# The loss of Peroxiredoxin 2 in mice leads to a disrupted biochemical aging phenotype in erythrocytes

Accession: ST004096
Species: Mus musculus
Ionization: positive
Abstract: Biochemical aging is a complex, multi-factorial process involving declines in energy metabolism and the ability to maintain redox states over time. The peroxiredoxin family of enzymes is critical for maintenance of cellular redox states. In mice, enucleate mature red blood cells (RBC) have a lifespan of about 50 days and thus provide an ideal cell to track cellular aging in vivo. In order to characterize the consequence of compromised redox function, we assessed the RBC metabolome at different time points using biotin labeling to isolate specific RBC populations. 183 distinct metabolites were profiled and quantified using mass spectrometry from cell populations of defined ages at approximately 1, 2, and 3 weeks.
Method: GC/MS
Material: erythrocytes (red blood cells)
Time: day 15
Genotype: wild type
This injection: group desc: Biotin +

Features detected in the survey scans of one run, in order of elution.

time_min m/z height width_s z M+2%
6.68 145.9 6.3e4 3 - -
6.68 131.2 6.1e4 3 - -
6.71 77.2 1.6e5 1 - -
6.71 58.4 6.3e4 1 - -
6.74 322.1 7.4e4 1 - -
6.74 248.2 6.2e4 2 - -
6.74 86.1 6.0e4 1 - -
6.75 295.2 2.9e5 1 - -
6.75 281.1 2.1e5 3 - -
6.75 146.3 1.6e5 3 - -
6.75 225.1 1.5e5 1 - -
6.75 410.2 1.5e5 1 1 -
6.75 279.3 1.4e5 1 - -
6.75 168.0 1.3e5 1 - -
6.75 296.1 1.3e5 1 - -
6.75 221.1 1.1e5 2 - -
6.75 133.0 1.1e5 4 - -
6.75 205.3 1.0e5 3 - -
6.75 192.1 9.7e4 4 - -
6.75 151.1 9.3e4 2 - -
6.75 280.2 8.6e4 2 - -
6.75 297.4 8.5e4 2 - -
6.75 229.1 8.4e4 2 - -
6.75 234.1 6.8e4 1 - -
6.75 150.1 6.5e4 1 - -
6.75 265.2 6.3e4 3 - -
6.75 186.3 2.0e5 1 - -
6.75 144.1 1.5e5 1 - -
6.75 149.2 9.6e4 2 - -
6.75 96.1 8.4e4 2 - -
6.75 115.7 7.7e4 3 - -
6.75 282.1 7.6e4 1 - -
6.76 191.1 1.6e5 3 - -
6.76 100.1 8.8e4 2 - -
6.76 132.6 6.1e4 2 - -
6.77 299.2 2.6e5 2 - -
6.77 205.9 1.4e5 4 - -
6.77 298.3 1.1e5 2 - -
6.77 283.2 9.6e4 2 - -
6.77 296.4 9.5e4 2 - -
